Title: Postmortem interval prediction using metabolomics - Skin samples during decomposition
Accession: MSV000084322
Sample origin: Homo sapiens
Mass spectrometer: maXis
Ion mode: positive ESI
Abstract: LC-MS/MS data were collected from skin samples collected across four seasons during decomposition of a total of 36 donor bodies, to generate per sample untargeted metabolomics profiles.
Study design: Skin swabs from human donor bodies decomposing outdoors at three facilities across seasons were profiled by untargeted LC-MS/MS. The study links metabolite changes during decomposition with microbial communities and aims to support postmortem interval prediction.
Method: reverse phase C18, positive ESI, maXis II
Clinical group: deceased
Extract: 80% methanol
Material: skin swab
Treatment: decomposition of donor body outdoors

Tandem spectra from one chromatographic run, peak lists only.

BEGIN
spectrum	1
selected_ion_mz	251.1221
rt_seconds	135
peak_mz Int.
123.083 15
126.104 13
127.091 13
141.039 11
171.033 8
183.071 12
191.021 7
205.092 11
213.190 5
215.100 8
220.087 13
225.059 20
233.106 17
234.072 12
235.086 5
239.066 14
245.070 9
247.092 21
251.122 100
END

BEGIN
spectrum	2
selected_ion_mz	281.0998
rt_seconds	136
peak_mz Int.
97.096 49
99.032 64
105.036 46
111.117 58
127.039 100
133.096 58
138.137 47
144.072 53
161.096 64
163.069 77
163.104 52
167.061 53
169.046 69
170.037 51
185.081 75
186.087 62
187.091 54
191.041 53
197.035 47
211.148 50
217.091 47
221.070 45
239.030 47
241.239 51
247.244 73
248.022 46
251.090 77
259.077 52
262.120 48
263.153 50
265.151 46
265.246 60
269.036 47
278.052 66
279.118 45
279.165 46
END

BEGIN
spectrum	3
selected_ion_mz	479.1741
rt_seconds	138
peak_mz Int.
86.096 23
105.038 19
158.083 17
161.062 23
177.112 18
179.025 17
185.020 19
185.040 20
185.080 47
194.056 24
197.053 22
197.084 30
207.028 17
209.095 17
221.083 27
227.090 31
233.058 21
235.105 19
251.083 83
251.121 100
252.121 41
253.028 18
263.089 26
267.126 17
268.125 24
269.103 18
271.159 18
275.095 17
281.097 36
291.183 18
296.098 22
300.126 17
347.126 17
404.174 17
416.200 21
477.277 23
END

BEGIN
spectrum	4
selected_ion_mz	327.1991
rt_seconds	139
peak_mz Int.
86.027 4
87.022 4
89.062 7
99.045 7
107.064 4
125.061 5
128.094 5
129.102 4
130.087 4
133.085 31
149.044 3
156.993 4
169.042 4
177.110 32
196.102 6
204.147 3
205.123 3
213.160 4
230.152 4
234.069 4
237.111 5
239.148 10
247.078 6
249.038 5
268.279 6
275.172 3
283.248 4
285.075 4
290.137 3
295.066 3
309.198 4
310.189 3
311.095 3
315.022 5
325.184 6
327.198 100
END

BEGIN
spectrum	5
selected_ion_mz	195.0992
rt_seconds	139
peak_mz Int.
107.088 8
135.049 4
153.084 7
154.968 10
177.106 15
195.099 100
END

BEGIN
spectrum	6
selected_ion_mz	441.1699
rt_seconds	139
peak_mz Int.
114.083 6
137.061 8
139.034 6
157.090 6
173.027 7
173.116 9
181.045 10
183.032 7
185.040 6
192.068 7
215.134 7
216.002 7
230.035 7
233.075 48
234.036 6
236.179 7
239.054 6
240.033 8
242.070 6
249.082 6
255.087 8
256.092 6
260.152 6
265.109 8
267.064 6
267.114 10
269.132 6
284.173 9
305.105 7
322.088 7
337.128 7
439.100 6
439.152 8
439.196 9
439.229 8
441.172 100
END

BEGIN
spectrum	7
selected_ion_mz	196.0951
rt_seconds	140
peak_mz Int.
107.084 5
112.019 4
115.076 5
163.077 4
177.082 4
179.049 5
193.038 6
196.094 100
END

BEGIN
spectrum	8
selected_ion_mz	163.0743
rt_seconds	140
peak_mz Int.
105.022 100
END

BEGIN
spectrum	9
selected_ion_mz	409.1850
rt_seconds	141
peak_mz Int.
113.096 3
127.035 4
132.069 4
148.044 3
149.061 3
153.101 3
157.099 3
175.126 3
177.060 3
179.078 3
183.114 3
187.087 3
192.133 3
203.050 3
210.077 3
225.062 3
237.149 4
239.083 8
245.052 3
251.073 5
253.088 5
254.103 3
266.117 3
275.072 4
284.093 3
290.102 3
317.135 3
320.148 3
339.203 8
391.111 3
391.184 5
391.207 8
407.084 4
407.142 3
407.191 9
409.182 100
END

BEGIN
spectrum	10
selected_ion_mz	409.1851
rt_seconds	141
peak_mz Int.
85.026 4
126.060 3
129.093 4
157.042 4
166.045 4
177.966 4
184.058 3
185.078 3
196.093 5
197.120 4
207.070 4
209.048 4
211.079 4
215.001 4
226.139 3
227.058 5
229.051 3
237.022 3
255.094 3
263.109 7
276.079 5
289.114 3
301.078 4
322.181 3
342.052 3
362.164 4
384.678 4
390.118 3
391.180 4
391.203 8
392.199 3
406.242 3
407.123 3
407.179 13
407.255 6
409.188 100
END

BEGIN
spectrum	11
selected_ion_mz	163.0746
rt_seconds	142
peak_mz Int.
100.990 8
104.968 3
105.017 12
105.035 33
106.015 11
107.089 13
123.968 8
127.070 6
144.987 13
163.071 100
END

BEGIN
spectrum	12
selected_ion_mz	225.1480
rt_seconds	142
peak_mz Int.
85.015 17
98.051 24
99.039 29
105.031 23
123.115 44
135.113 35
143.110 25
149.132 30
155.078 29
163.119 38
165.055 18
173.081 19
179.066 27
180.140 17
181.051 100
191.125 27
194.968 13
206.075 38
207.068 17
207.147 45
208.187 16
209.041 19
209.082 23
225.145 69
END

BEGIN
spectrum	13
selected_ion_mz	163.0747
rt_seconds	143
peak_mz Int.
105.035 54
145.104 16
163.071 100
END

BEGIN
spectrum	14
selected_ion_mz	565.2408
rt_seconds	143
peak_mz Int.
132.066 9
191.068 10
220.983 9
225.108 10
238.097 10
243.154 8
251.123 53
252.129 12
254.106 9
258.134 9
260.180 11
263.055 13
267.113 9
271.068 10
281.071 8
283.128 11
285.059 8
302.987 11
303.083 83
304.095 10
317.094 8
325.121 8
337.054 21
337.101 100
338.103 27
339.120 8
357.213 8
365.114 9
365.135 9
376.976 8
434.211 9
435.063 13
435.116 35
436.100 10
436.158 9
563.290 13
END

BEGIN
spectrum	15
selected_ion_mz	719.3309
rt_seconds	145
peak_mz Int.
127.043 8
127.086 10
132.089 9
139.023 9
171.079 7
207.113 10
209.096 8
218.067 8
240.147 7
250.120 9
256.122 9
285.148 11
301.067 9
310.117 7
331.046 7
332.133 8
337.080 7
337.115 8
344.155 7
366.149 8
396.195 22
409.191 16
431.461 9
440.107 7
457.155 7
457.243 7
480.243 7
481.211 8
484.042 7
490.262 8
530.242 9
531.179 11
547.244 9
592.094 7
592.172 7
719.336 100
END

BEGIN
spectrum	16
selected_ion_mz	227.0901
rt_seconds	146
peak_mz Int.
105.031 33
121.066 20
123.084 11
139.084 16
149.055 14
155.105 18
167.013 16
167.072 31
177.059 12
181.043 23
183.098 15
190.099 19
208.079 15
208.122 16
209.117 18
209.133 18
209.168 23
210.185 21
211.090 19
221.054 14
223.003 19
227.088 100
END

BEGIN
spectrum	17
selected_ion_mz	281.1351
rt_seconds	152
peak_mz Int.
81.074 7
95.087 9
97.083 8
99.051 10
107.083 7
109.103 6
110.101 6
129.088 16
135.076 9
139.117 8
160.112 8
166.090 8
167.127 6
167.149 7
181.157 6
183.085 7
186.089 7
196.079 7
198.084 6
199.162 6
204.123 9
222.112 8
232.057 9
238.120 8
247.216 11
251.086 7
258.077 7
262.145 6
262.179 7
263.057 7
265.123 38
265.248 10
274.099 8
279.075 8
279.125 8
281.134 100
END

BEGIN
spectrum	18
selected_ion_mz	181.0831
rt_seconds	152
peak_mz Int.
97.064 4
106.024 8
107.051 10
109.108 10
116.000 10
119.086 6
123.076 9
124.039 8
145.112 12
151.085 4
153.087 4
159.951 10
159.970 5
163.031 8
170.046 10
175.043 7
181.081 100
END

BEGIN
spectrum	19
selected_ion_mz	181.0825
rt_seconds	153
peak_mz Int.
105.035 100
115.974 96
125.061 87
137.023 83
147.070 81
154.070 81
163.105 76
179.002 57
END

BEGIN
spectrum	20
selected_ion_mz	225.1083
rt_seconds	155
peak_mz Int.
81.024 8
99.048 2
110.051 9
111.077 8
121.068 13
125.059 10
125.099 12
129.051 8
133.104 8
139.040 9
143.102 8
149.061 6
163.103 9
165.073 8
167.097 10
178.060 9
178.093 6
178.135 2
179.120 5
179.149 6
179.174 8
183.130 7
187.033 9
189.131 8
193.052 7
197.145 8
204.097 8
207.060 11
207.094 6
207.134 23
208.146 8
209.115 9
215.054 7
225.108 100
END

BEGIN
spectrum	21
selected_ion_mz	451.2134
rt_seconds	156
peak_mz Int.
86.098 2
130.048 3
137.014 3
151.067 2
162.096 3
171.116 2
181.024 2
181.052 3
193.087 3
223.114 2
237.044 2
239.125 3
246.106 2
249.083 3
258.151 3
267.148 3
278.179 2
284.026 2
285.081 2
296.118 2
297.109 2
304.190 2
309.134 3
337.104 2
347.145 7
355.057 3
371.133 3
392.164 2
393.160 2
393.211 12
394.176 2
421.128 2
421.189 3
432.182 2
449.269 3
451.214 100
END

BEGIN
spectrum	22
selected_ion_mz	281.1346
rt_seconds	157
peak_mz Int.
83.089 7
86.089 10
91.056 9
95.090 10
105.065 7
120.076 13
124.076 7
135.118 8
148.107 8
155.085 8
156.140 10
157.095 7
170.055 9
175.090 11
175.105 13
177.130 8
181.152 8
189.030 9
203.051 14
205.068 9
211.072 7
229.078 10
231.007 8
231.052 15
232.125 8
247.229 9
249.063 21
263.131 32
263.239 15
265.113 13
265.142 7
265.186 12
265.252 7
279.129 18
279.203 8
281.131 100
END

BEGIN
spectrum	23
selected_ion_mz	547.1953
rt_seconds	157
peak_mz Int.
118.084 3
171.067 4
178.106 3
181.053 4
195.017 3
215.069 4
217.022 3
231.035 5
231.058 4
233.078 16
234.079 5
261.106 4
271.163 3
295.134 4
300.125 3
337.104 100
337.148 4
338.109 22
339.078 3
339.120 3
340.107 3
365.139 3
371.135 5
372.147 3
373.135 4
373.179 4
375.165 4
387.139 10
388.139 5
389.134 3
412.202 3
434.232 3
544.217 3
545.138 3
545.198 4
545.247 3
END

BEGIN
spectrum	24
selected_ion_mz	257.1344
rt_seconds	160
peak_mz Int.
99.035 2
105.032 4
106.036 4
109.103 3
111.037 3
111.075 3
117.049 4
118.092 4
147.074 2
151.108 2
153.058 2
154.107 4
160.992 3
163.040 3
163.076 4
169.052 3
169.113 3
181.069 4
183.064 3
199.086 2
203.144 4
205.000 2
211.060 3
221.135 3
223.058 3
223.127 2
224.085 2
225.019 2
228.132 2
231.067 3
239.060 5
239.109 2
239.132 3
253.103 3
255.200 3
257.134 100
END

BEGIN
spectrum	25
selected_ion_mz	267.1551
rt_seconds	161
peak_mz Int.
98.982 1
105.040 1
125.059 1
129.056 1
145.106 1
150.038 1
161.098 1
166.086 2
173.064 1
181.091 1
181.125 1
187.071 1
188.063 1
191.109 1
203.071 1
204.076 1
205.080 1
209.120 1
213.124 1
221.092 1
221.156 1
227.017 1
229.132 1
230.095 1
231.111 2
233.094 1
237.088 1
239.202 1
248.086 1
249.056 2
249.108 20
249.147 4
250.118 5
250.196 1
262.093 1
267.154 100
END

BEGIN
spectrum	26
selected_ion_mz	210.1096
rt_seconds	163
peak_mz Int.
105.020 7
105.035 27
107.104 1
109.057 3
109.103 2
131.088 3
133.155 2
140.062 2
147.118 2
149.057 48
149.082 5
150.060 4
155.078 2
164.168 1
167.062 1
173.141 2
173.161 2
175.114 4
179.143 2
181.071 2
181.092 1
191.095 3
191.152 2
192.103 4
193.015 4
193.041 2
193.082 4
193.129 3
193.170 1
205.981 1
210.107 100
END

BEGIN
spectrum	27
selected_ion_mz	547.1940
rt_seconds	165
peak_mz Int.
181.048 3
193.084 2
204.060 3
229.081 2
233.050 3
233.078 11
237.116 4
242.102 2
249.083 2
256.097 2
263.075 2
263.126 4
267.120 2
267.151 2
273.139 3
278.067 2
283.108 3
284.161 2
285.182 2
290.096 2
336.864 3
337.003 5
337.103 100
337.192 2
338.105 22
339.105 3
339.171 2
345.102 2
356.059 2
365.100 4
365.140 4
423.149 3
429.172 2
526.273 2
545.229 3
545.283 3
END

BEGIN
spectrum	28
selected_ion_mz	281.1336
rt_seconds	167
peak_mz Int.
105.036 3
109.098 3
121.041 3
130.049 3
139.113 3
143.999 3
149.122 4
157.052 3
167.142 3
175.152 3
177.121 3
177.161 3
180.080 3
182.162 3
190.051 4
191.111 2
193.148 3
195.162 3
197.042 2
197.137 4
201.117 2
204.143 3
206.138 3
221.110 3
245.167 2
247.140 2
247.243 5
261.083 3
262.159 3
263.148 3
265.141 6
265.194 3
265.250 7
272.115 2
279.109 5
281.136 100
END

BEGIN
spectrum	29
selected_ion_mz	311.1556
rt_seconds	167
peak_mz Int.
105.007 18
109.094 25
123.085 18
161.096 26
165.141 21
178.035 18
181.129 27
193.117 21
211.078 100
212.156 19
217.039 19
220.108 18
225.086 29
229.024 26
231.080 26
237.042 18
237.085 50
250.982 20
251.021 21
251.101 19
252.113 17
262.100 30
267.093 18
267.133 25
271.106 17
277.116 62
278.072 21
280.061 18
281.081 24
293.139 84
293.197 33
293.237 19
295.141 38
297.685 22
309.142 22
309.185 72
END

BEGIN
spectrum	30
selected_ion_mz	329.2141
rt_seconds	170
peak_mz Int.
96.076 5
103.038 5
107.084 5
116.074 7
131.085 5
149.058 8
155.113 7
158.096 10
175.072 6
175.119 22
190.077 5
194.156 6
207.016 5
209.108 6
219.088 5
237.088 10
238.095 9
240.098 6
249.090 5
249.112 6
251.181 6
267.224 5
270.167 5
275.126 6
294.139 5
295.096 7
295.190 5
309.130 9
309.165 5
311.121 14
312.089 5
312.130 13
312.194 5
325.064 6
327.151 6
329.217 100
END

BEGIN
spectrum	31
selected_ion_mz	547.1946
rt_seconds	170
peak_mz Int.
89.060 3
133.084 4
173.015 3
177.102 4
184.078 3
220.112 3
220.141 4
232.067 3
232.094 3
233.080 22
237.192 3
238.057 3
238.121 3
239.086 4
247.082 5
249.106 3
251.150 3
265.069 3
279.140 4
283.157 3
285.151 3
293.145 3
295.137 4
307.138 12
309.098 4
311.092 4
327.118 3
335.123 4
337.102 100
338.110 24
339.117 3
361.178 3
365.061 3
504.206 3
513.171 4
545.199 5
END

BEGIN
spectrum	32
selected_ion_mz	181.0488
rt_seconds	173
peak_mz Int.
121.079 5
135.047 3
135.119 6
138.009 5
139.074 4
159.972 5
163.072 4
169.052 4
173.048 3
176.086 2
176.986 3
177.982 5
181.047 100
END

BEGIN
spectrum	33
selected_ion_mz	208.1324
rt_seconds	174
peak_mz Int.
93.071 2
105.035 2
105.062 1
121.034 1
121.065 53
122.073 2
123.080 1
125.051 2
125.089 3
137.084 2
138.023 3
138.089 24
139.074 2
149.052 2
149.096 2
151.071 1
151.097 2
157.056 2
163.099 2
167.071 2
167.106 2
168.046 2
173.111 2
177.056 2
189.060 2
191.106 2
191.133 3
208.131 100
END

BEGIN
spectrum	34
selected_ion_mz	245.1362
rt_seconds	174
peak_mz Int.
95.092 6
97.105 8
113.060 5
125.098 9
130.081 4
135.080 5
136.984 7
153.090 6
163.130 1
166.085 5
166.122 6
169.085 4
171.072 7
171.095 9
189.058 4
189.110 6
209.152 8
211.075 4
213.767 1
223.059 5
227.116 5
229.096 5
231.088 4
236.785 2
245.135 100
END

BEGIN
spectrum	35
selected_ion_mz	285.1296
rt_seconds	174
peak_mz Int.
95.090 9
97.064 16
99.125 7
109.092 7
121.102 6
122.124 7
129.095 10
131.063 8
137.019 8
139.143 10
141.092 10
154.123 9
167.034 7
167.105 6
167.137 11
169.066 10
171.129 6
172.078 7
187.108 7
196.999 7
197.118 10
211.098 7
212.085 6
213.149 6
225.117 6
225.191 7
238.142 6
247.241 7
265.145 19
267.149 13
277.086 6
283.144 16
283.187 12
283.221 7
283.270 6
285.127 100
END

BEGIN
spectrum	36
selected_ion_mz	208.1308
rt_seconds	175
peak_mz Int.
121.062 57
122.066 17
135.080 16
137.063 18
138.090 79
139.099 13
145.028 15
148.081 18
149.137 14
173.144 25
176.120 8
178.821 4
188.098 12
191.108 43
191.146 20
196.105 22
200.104 13
208.129 100
END

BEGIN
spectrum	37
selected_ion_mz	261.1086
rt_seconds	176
peak_mz Int.
86.093 3
109.104 3
110.111 5
115.078 5
117.051 6
125.086 4
127.077 4
127.115 3
154.177 4
155.075 3
162.099 6
165.053 6
168.144 4
174.124 5
175.062 4
179.094 5
189.114 6
191.027 3
197.168 4
209.090 3
209.128 3
215.125 7
216.140 4
220.082 4
227.098 3
227.160 32
228.167 3
235.064 10
239.070 3
242.085 3
243.104 4
243.126 4
247.082 3
249.103 3
259.096 3
261.107 100
END

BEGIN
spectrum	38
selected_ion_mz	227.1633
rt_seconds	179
peak_mz Int.
85.049 3
97.066 4
99.045 14
99.067 2
107.085 7
109.102 19
111.079 6
113.055 2
119.090 2
121.102 4
123.078 8
125.098 12
127.083 4
127.111 34
128.115 7
131.084 2
137.104 3
139.076 2
151.080 2
151.113 11
152.107 2
153.088 3
167.138 6
169.115 9
173.130 5
174.119 2
174.145 3
189.119 2
191.070 3
191.144 12
209.085 3
209.152 100
210.114 2
210.155 6
211.099 4
227.160 86
END

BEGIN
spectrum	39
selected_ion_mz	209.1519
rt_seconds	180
peak_mz Int.
93.064 15
95.092 15
97.060 15
99.042 13
105.033 25
106.034 14
112.092 14
121.058 21
121.085 16
133.104 24
135.119 4
149.011 8
149.056 100
151.048 12
151.091 8
152.119 13
163.078 10
168.137 11
191.118 28
191.146 14
209.149 55
END

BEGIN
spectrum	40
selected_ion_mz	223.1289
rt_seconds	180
peak_mz Int.
116.076 9
121.103 2
148.928 8
161.030 9
162.041 5
163.106 7
166.097 5
190.025 11
195.115 7
205.110 7
206.159 6
207.082 6
207.103 7
208.021 1
223.129 100
END
